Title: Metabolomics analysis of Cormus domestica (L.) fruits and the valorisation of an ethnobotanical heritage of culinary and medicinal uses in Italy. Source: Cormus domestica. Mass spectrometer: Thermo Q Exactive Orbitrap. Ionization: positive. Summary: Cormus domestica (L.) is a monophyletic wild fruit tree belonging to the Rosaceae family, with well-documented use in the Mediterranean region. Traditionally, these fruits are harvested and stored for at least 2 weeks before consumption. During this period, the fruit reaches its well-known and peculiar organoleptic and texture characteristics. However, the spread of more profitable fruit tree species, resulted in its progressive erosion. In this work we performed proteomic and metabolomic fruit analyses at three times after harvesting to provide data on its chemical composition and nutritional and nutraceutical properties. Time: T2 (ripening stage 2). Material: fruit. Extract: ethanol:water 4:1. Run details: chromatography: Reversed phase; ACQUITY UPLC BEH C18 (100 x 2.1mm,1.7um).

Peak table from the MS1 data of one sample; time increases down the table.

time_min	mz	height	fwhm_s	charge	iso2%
6.72	397.1828	1.0e6	8	-	-
6.72	129.0520	3.5e6	10	-	-
6.72	293.1357	2.9e6	5	1	-
6.72	339.1411	1.5e6	3	1	-
6.73	373.1465	4.5e6	3	1	-
6.73	323.1462	3.3e6	3	1	-
6.73	231.0498	1.5e6	3	-	-
6.73	325.1619	1.3e6	5	-	-
6.73	346.2220	1.1e6	3	-	-
6.74	145.0493	6.7e6	115	-	-
6.74	368.1911	3.2e6	3	-	-
6.74	331.2087	2.0e6	7	-	-
6.74	318.1908	1.0e6	3	-	-
6.74	327.1411	5.4e6	5	1	-
6.74	85.0283	4.6e6	104	1	-
6.74	301.1619	2.9e6	3	1	-
6.74	279.1565	2.1e6	4	1	-
6.75	350.2169	1.2e6	5	-	-
6.75	115.0387	1.2e6	2	-	-
6.77	283.1877	1.1e6	6	-	-
6.77	311.1462	2.1e6	5	1	-
6.77	631.9744	1.5e6	3	2	-
6.77	642.9653	1.3e6	3	2	-
6.78	653.9563	1.1e6	3	2	-
6.78	207.1351	4.8e6	3	1	-
6.78	185.1534	2.2e6	3	1	-
6.79	167.1428	2.2e6	3	-	-
6.80	577.4180	2.6e6	3	2	-
6.80	566.4270	2.5e6	3	2	-
6.80	381.1879	1.6e6	10	-	-
6.80	239.1615	1.5e6	10	-	-
6.80	115.0388	1.3e6	8	-	-
6.81	155.1064	3.4e6	5	1	-
6.81	277.1408	3.4e6	3	1	-
6.81	195.0988	3.1e6	4	1	-
6.81	367.1359	2.8e6	2	1	-
6.81	369.1877	1.9e6	5	1	-
6.81	453.2089	1.3e6	3	1	-
6.81	173.9847	2.3e6	11	-	-
6.81	377.9537	1.2e6	3	3	-
6.82	255.1588	1.4e6	4	-	-
6.82	137.0959	1.4e6	7	-	-
6.82	295.1514	4.9e6	3	1	-
6.83	334.2590	1.9e6	3	2	-
6.83	320.2582	1.8e6	3	1	-
6.84	486.8630	2.0e6	5	2	-
6.84	950.7366	1.7e6	4	1	21
6.84	143.0336	1.5e6	12	-	-
6.85	480.3024	4.3e6	3	2	-
6.85	506.3105	1.9e6	3	2	-
6.85	103.0726	1.3e6	3	-	-
6.85	484.2996	6.1e6	3	2	-
6.85	509.3189	2.5e6	3	2	-
6.85	481.3030	2.4e6	3	2	-
6.85	332.2581	1.7e6	3	1	-
6.85	922.7054	1.5e6	3	1	21
6.85	113.3345	1.2e6	3	-	-
6.85	483.7983	1.2e6	3	-	-
6.86	485.2989	3.9e6	3	2	-
6.86	486.2978	2.7e6	3	2	-
6.86	475.8716	2.1e6	5	2	-
6.86	103.0704	1.4e6	3	-	-
6.86	479.8004	1.2e6	3	-	-
6.86	315.1777	1.1e6	6	-	-
6.87	74.0599	1.1e6	181	-	-
6.88	327.1412	1.6e6	3	-	-
6.88	323.1462	1.1e6	4	-	-
6.89	136.9894	1.4e6	198	-	-
6.89	453.2091	1.3e6	4	1	-
6.90	193.1195	3.0e6	3	1	-
6.90	126.9813	2.2e6	129	-	-
6.90	143.0336	1.4e6	12	-	-
6.91	153.1272	2.6e6	4	1	-
6.91	263.1615	1.4e6	4	-	-
6.91	223.1689	1.3e6	4	-	-
6.93	115.0388	1.3e6	4	-	-
6.93	415.6484	1.3e6	3	3	-
6.93	422.9757	1.3e6	3	3	-
6.94	430.3031	1.2e6	3	3	-
6.94	622.9693	1.1e6	3	2	-
6.95	225.1094	4.9e6	3	1	-
6.95	171.1377	1.5e6	7	-	-
6.95	181.1221	3.0e6	3	1	-
6.95	313.1618	1.7e6	5	1	-
6.95	203.1038	1.6e6	3	-	-
6.95	239.1613	1.4e6	3	-	-
6.95	140.0680	1.0e6	8	-	-
6.96	277.1408	2.2e6	4	1	-
6.96	385.1829	2.1e6	3	1	-
6.97	183.1015	1.2e6	23	-	-
6.97	281.1723	1.1e6	4	-	-
6.97	309.1670	1.8e6	6	1	-
6.97	325.1619	1.3e6	7	-	-
6.98	297.1671	1.5e6	6	-	-
6.98	334.2220	1.4e6	7	-	-
6.98	357.1880	1.3e6	3	1	-
6.98	169.1223	1.1e6	43	-	-
6.98	311.1462	5.7e6	6	-	-
6.98	369.1880	1.9e6	4	1	-
7.00	453.2090	2.5e6	3	1	-
7.00	173.9846	2.4e6	1	-	-
7.00	279.1565	2.1e6	5	1	-
7.01	427.2299	3.4e6	3	1	-
7.01	355.1724	1.8e6	3	1	-
7.01	265.1771	1.2e6	2	-	-
7.03	115.0388	1.2e6	4	-	-
7.03	215.1640	1.0e6	3	-	-
7.03	261.2058	2.8e6	3	-	-
7.03	528.8587	2.3e6	3	2	-
7.03	532.4116	1.0e6	3	2	-
7.04	1040.7447	6.1e6	2	1	21
7.04	543.4051	1.4e6	3	2	-
7.04	237.1459	1.6e6	6	-	-
7.04	453.3431	1.0e6	2	3	-
7.05	250.2010	9.9e6	3	1	-
7.05	289.0956	2.8e6	3	1	-
7.05	243.0990	2.5e6	3	1	-
7.05	234.1696	1.7e6	3	-	-
7.05	145.1221	1.3e6	3	-	-
7.05	236.1852	1.1e6	3	-	-
7.05	266.1961	1.1e6	3	-	-
7.05	280.2116	1.0e6	3	-	-
7.06	98.9840	1.6e6	7	-	-
7.06	233.0910	1.5e6	6	-	-
7.06	143.0336	1.4e6	78	-	-
7.06	115.0387	1.1e6	2	-	-
7.06	211.1090	1.0e6	5	1	-
7.07	201.0367	1.2e6	202	-	-
7.08	241.1770	1.8e6	3	-	-
7.08	115.0387	1.1e6	2	-	-
7.09	385.1829	2.0e6	7	1	-
7.10	177.0882	1.2e6	4	-	-
7.10	311.1462	2.3e6	3	1	-
7.11	425.2142	1.2e6	47	-	-
7.12	369.1880	2.3e6	6	1	-
7.12	313.1619	1.7e6	5	1	-
7.12	211.1299	1.5e6	3	-	-
7.13	115.0388	1.1e6	3	-	-
7.15	207.1740	1.2e6	5	-	-
7.15	263.1615	1.1e6	7	-	-
7.15	427.2298	3.5e6	4	1	-
7.15	225.1846	1.2e6	12	-	-
7.16	236.0712	2.5e6	3	1	-
7.16	265.1407	2.0e6	4	1	-
7.17	214.0893	3.8e6	8	1	-
7.17	265.1771	3.3e6	5	1	-
7.17	241.1769	1.3e6	3	-	-
7.18	115.0388	1.1e6	3	-	-
7.18	173.9847	2.5e6	11	-	-
7.19	244.2057	4.2e6	3	1	-
7.19	383.2036	3.9e6	4	1	-
7.19	283.1878	2.5e6	3	1	-
7.19	588.4090	1.1e6	4	2	-
7.21	279.1564	5.3e6	3	1	-
7.21	239.1640	2.6e6	3	1	-
7.22	123.0802	4.4e6	4	1	-
7.22	277.1408	3.0e6	4	1	-
7.22	439.2298	2.0e6	10	-	-
7.23	217.1432	5.6e6	3	1	-
7.23	203.1275	3.2e6	4	1	-
7.23	125.0959	1.4e6	8	-	-
7.23	311.1827	1.2e6	4	-	-
7.24	353.1931	1.4e6	4	1	-
7.25	115.0388	1.2e6	4	-	-
7.25	318.2789	1.0e7	3	1	2
7.27	401.2142	9.8e6	3	1	2
7.28	265.1044	3.5e6	3	1	-
7.28	209.1506	1.7e6	3	-	-
7.28	271.1901	1.3e6	4	-	-
7.29	307.1513	2.0e6	7	1	14
7.30	261.1459	2.1e6	3	1	-
7.30	334.2737	3.3e6	3	1	-
7.31	144.1381	2.7e6	3	-	-
7.31	241.1406	3.6e6	4	1	-
7.31	209.1144	2.7e6	5	1	-
7.31	187.1326	1.7e6	4	-	-
7.33	239.1614	4.8e6	3	1	-
7.34	199.1690	1.4e6	8	-	-
7.34	293.1721	4.2e6	8	1	-
7.35	230.1748	1.1e6	3	-	-
7.35	252.1567	1.1e6	3	-	-
7.35	265.1044	2.3e6	3	1	-
7.37	622.9692	1.0e6	3	2	-
7.37	644.9511	2.0e6	3	2	-
7.38	320.2946	8.8e6	5	1	3
7.38	173.9847	2.6e6	12	-	-
7.38	195.0778	2.3e6	3	1	-
7.38	173.0959	1.2e6	3	-	-
7.39	239.1250	1.5e6	4	-	-
7.40	381.1879	1.5e6	4	1	-
7.41	283.1878	1.2e6	4	-	-
7.41	265.1771	3.5e6	3	1	-
7.42	115.0388	1.1e6	11	-	-
7.43	389.2505	1.5e6	6	-	-
7.43	203.1275	1.0e6	4	-	-
7.44	265.0228	2.2e6	201	-	-
7.45	353.1931	2.1e6	3	1	-
7.45	236.2217	1.3e6	3	-	-
7.45	191.1639	6.0e6	3	1	-
7.45	192.1380	1.5e6	3	-	-
7.46	179.1036	1.8e6	3	-	-
7.46	139.1115	1.8e6	7	-	-
7.46	157.1221	1.2e6	4	-	-
7.46	135.9816	1.2e6	117	-	-
7.47	251.1250	2.7e6	3	1	-
7.48	385.2193	1.4e6	4	1	-
7.48	241.1769	1.1e6	3	-	-
7.49	429.2456	1.9e6	4	1	-
7.49	295.1514	1.8e6	4	1	-
7.49	293.1357	1.3e6	3	-	-
7.50	255.1565	1.6e6	5	1	-
7.50	701.4931	3.1e6	3	2	-
7.50	281.1357	1.6e6	3	-	-
7.51	679.5113	1.2e6	3	2	-
7.51	690.5023	1.2e6	3	2	-
7.51	365.1931	1.2e6	7	-	-
7.52	275.1614	1.2e6	5	-	-
7.52	221.1507	1.1e6	3	-	-
7.52	253.1795	1.2e6	5	-	-
7.53	173.9847	2.7e6	11	-	-
7.53	237.1456	2.5e6	3	1	-
7.53	320.2945	8.2e6	3	1	-
7.53	223.1299	1.6e6	30	-	-
7.55	369.1880	5.6e6	7	1	-
7.56	265.1771	3.2e6	5	1	-
7.56	241.1406	2.3e6	4	1	-
7.56	199.1300	1.6e6	4	-	-
7.57	385.2193	2.7e6	4	1	-
7.57	263.1615	2.4e6	4	1	-
7.58	149.0231	9.8e6	3	1	-
7.58	223.0963	7.7e6	3	1	-
7.58	163.0387	2.5e6	3	-	-
7.58	181.0493	2.4e6	3	1	-
7.60	281.1721	3.9e6	7	1	-
7.60	265.1408	1.2e6	4	-	-
7.60	173.1646	1.4e6	3	-	-
7.61	758.0351	2.8e6	4	2	-
7.61	429.2456	1.5e6	4	1	-
7.61	736.0531	1.4e6	3	2	-
7.61	747.0441	1.3e6	4	2	-
7.61	173.9847	2.7e6	3	-	-
7.63	172.1693	1.3e6	4	-	-
7.63	261.1458	1.0e6	3	-	-
7.63	209.1535	1.0e6	4	-	-
7.64	395.1673	1.8e6	3	1	-
7.66	239.1250	2.0e6	3	-	-
7.67	320.2945	8.6e6	3	1	-
7.67	335.1826	1.2e6	8	-	-
7.68	173.9847	2.7e6	5	-	-
7.68	447.2196	1.8e6	3	1	-
7.71	151.1479	4.0e6	3	1	-
7.71	229.1796	3.1e6	3	1	-
7.71	814.5772	2.7e6	4	2	-
7.71	215.1639	1.4e6	3	-	-
7.71	337.1983	1.2e6	4	-	-
7.71	169.1585	1.8e6	3	-	-
7.71	528.7324	1.1e6	4	3	-
7.72	173.9847	2.7e6	4	-	-
7.74	263.1615	1.8e6	3	1	-
7.75	233.1508	1.1e6	3	-	-
7.75	186.2214	2.1e6	3	1	-
7.77	244.2268	1.2e6	3	-	-
7.77	239.1613	3.8e6	3	1	-
7.77	871.1188	1.2e6	4	2	-
7.78	223.1690	2.2e6	3	1	-
7.78	241.1405	1.8e6	4	-	-
7.79	566.4271	1.3e6	4	3	-
7.80	588.4091	1.5e6	4	3	-
7.80	359.2036	1.3e6	3	1	-
7.80	261.1458	1.1e6	7	-	-
7.81	277.1772	5.3e6	4	1	-
7.81	141.9584	2.0e6	71	-	-
7.81	151.9494	1.9e6	229	-	-
7.81	237.1845	1.3e6	5	1	-
7.81	325.1618	1.0e6	4	-	-
7.82	255.1951	3.5e6	4	1	-
7.83	173.9847	2.9e6	4	-	-
7.84	255.1588	2.2e6	3	1	-
7.85	320.2945	1.0e7	3	1	3
7.85	277.1408	2.4e6	4	1	-
7.85	172.2057	1.2e6	3	-	-
7.85	604.1218	1.2e6	4	3	-
7.85	278.0278	1.9e6	3	-	-
7.85	256.0457	1.7e6	3	-	-
7.85	626.1038	1.3e6	4	3	-
7.88	267.1928	2.4e6	3	1	-
7.90	173.9847	2.9e6	4	-	-
7.91	266.1724	7.7e6	3	1	-
7.91	244.1905	7.5e6	3	1	-
7.91	226.1798	5.1e6	3	1	-
7.94	173.9847	3.1e6	2	-	-
7.94	211.1300	2.9e6	3	1	-
7.95	346.3101	6.8e6	6	1	-
7.95	237.1456	2.2e6	5	1	-
7.95	202.2162	1.6e6	3	-	-
7.95	249.1846	1.6e6	4	-	-
7.95	139.0543	1.3e6	192	-	-
7.96	173.9846	3.2e6	2	-	-
7.96	262.0328	2.8e6	3	-	-
7.96	351.1775	2.5e6	8	1	-
7.96	240.0508	1.7e6	3	-	-
7.98	282.2037	7.0e6	4	1	-
7.98	228.1955	6.4e6	4	1	-
7.98	250.1774	5.3e6	4	1	-
7.98	247.1301	1.7e6	3	-	-
7.98	165.1272	1.6e6	3	-	-
7.99	279.0931	5.6e6	3	1	-
7.99	301.0750	3.2e6	3	1	-
8.00	228.2319	1.1e6	4	-	-
8.02	447.2923	1.3e6	6	1	-
8.02	307.1877	1.1e6	4	-	-
8.03	295.1879	1.8e6	4	1	-
8.04	173.9847	3.1e6	5	-	-
8.04	226.1223	2.7e6	3	-	-
8.04	248.1043	2.6e6	3	1	-
8.05	281.1721	1.1e6	6	-	-
8.05	194.1513	3.4e6	3	1	-
8.07	223.1690	1.4e6	3	1	-
8.08	173.9847	3.6e6	3	-	-
8.08	239.1250	5.4e6	4	1	-
8.08	383.1674	1.4e6	3	1	-
8.10	217.1432	2.9e6	4	1	-
8.10	247.1666	1.4e6	4	-	-
8.11	267.1928	2.2e6	3	1	-
8.11	261.1459	1.9e6	3	1	-
8.11	245.1509	1.8e6	5	1	-
8.11	239.1637	1.3e6	4	-	-
8.11	223.1666	1.6e6	3	-	-
8.12	346.3101	3.9e6	3	1	-
8.13	251.1614	2.5e6	4	1	-
8.13	269.1745	1.5e6	3	-	-
8.13	243.1952	1.1e6	4	-	-
8.14	291.1564	1.8e6	3	1	-
8.15	173.9847	3.4e6	4	-	-
8.16	348.3257	5.7e6	5	1	-
8.16	125.9861	4.7e6	132	-	-
8.16	162.9914	1.6e6	16	-	-
8.17	297.1693	3.1e6	3	1	-
8.18	319.1513	3.1e6	3	1	-
8.18	308.1852	1.6e6	3	1	-
8.18	330.1672	1.5e6	3	1	-
8.19	367.1723	1.4e6	4	1	-
8.21	253.1406	1.4e6	3	-	-
8.21	194.1174	1.2e6	4	-	-
8.22	271.1877	7.4e6	4	1	-
8.22	249.2057	1.8e6	4	-	-
8.22	425.2141	1.1e6	12	-	-
8.22	246.2425	1.4e6	3	-	-
8.23	346.3101	4.1e6	3	1	-
8.23	350.9867	1.5e6	4	-	-
8.23	348.9897	1.5e6	4	-	-
8.23	329.0048	1.3e6	4	-	-
8.23	327.0078	1.2e6	4	-	-
8.24	184.9852	1.2e6	146	-	-
8.26	255.1563	6.3e6	3	1	-
8.26	171.1377	1.4e6	5	-	-
8.27	317.1357	5.1e6	3	1	-
8.27	237.1456	2.4e6	4	-	-
8.27	197.1507	1.5e6	3	-	-
8.27	277.1431	1.2e6	3	-	-
8.27	311.1827	1.2e6	4	-	-
8.28	149.0231	1.1e6	7	-	-
8.28	172.1693	2.6e6	3	1	-
8.29	461.2353	1.1e6	3	-	-
8.29	267.1564	2.9e6	4	1	-
8.29	141.9584	2.4e6	32	-	-
8.29	291.1564	1.1e6	5	-	-
8.30	163.0387	1.5e6	4	-	-
8.31	259.0939	2.6e6	3	1	-
8.31	127.9791	1.5e6	184	-	-
8.32	249.1822	3.0e6	3	1	-
8.32	227.2002	2.0e6	3	1	-
8.33	275.1615	4.3e6	3	1	-
8.33	173.9847	3.7e6	9	-	-
8.33	348.3258	3.0e6	3	1	-
8.33	253.1796	2.7e6	3	1	-
8.33	409.2193	1.5e6	10	-	-
8.33	235.1691	1.2e6	3	-	-
8.33	263.1252	1.9e6	3	1	-
8.33	181.1221	1.2e6	4	-	-
8.34	276.2684	3.6e6	3	1	-
8.35	527.3339	2.8e6	4	1	-
8.36	141.9584	2.4e6	7	-	-
8.36	162.9914	1.4e6	7	-	-
8.37	299.1827	2.4e6	3	1	-
8.38	346.3101	5.1e6	3	1	-
8.39	173.9846	3.5e6	1	-	-
8.39	149.9526	3.2e6	245	-	-
8.39	244.2269	1.8e6	3	1	-
8.39	351.1775	1.5e6	3	1	-
8.40	255.1563	5.7e6	4	1	-
8.40	187.1326	1.4e6	4	-	-
8.40	201.1482	1.4e6	4	-	-
8.40	191.1792	1.1e6	3	-	-
8.42	267.1563	1.4e6	3	-	-
8.43	129.0520	4.4e6	101	-	-
8.43	348.3257	3.2e6	3	1	-
8.43	307.1877	1.8e6	5	1	-
8.43	162.9914	1.5e6	7	-	-
8.43	385.2192	1.9e6	3	1	-
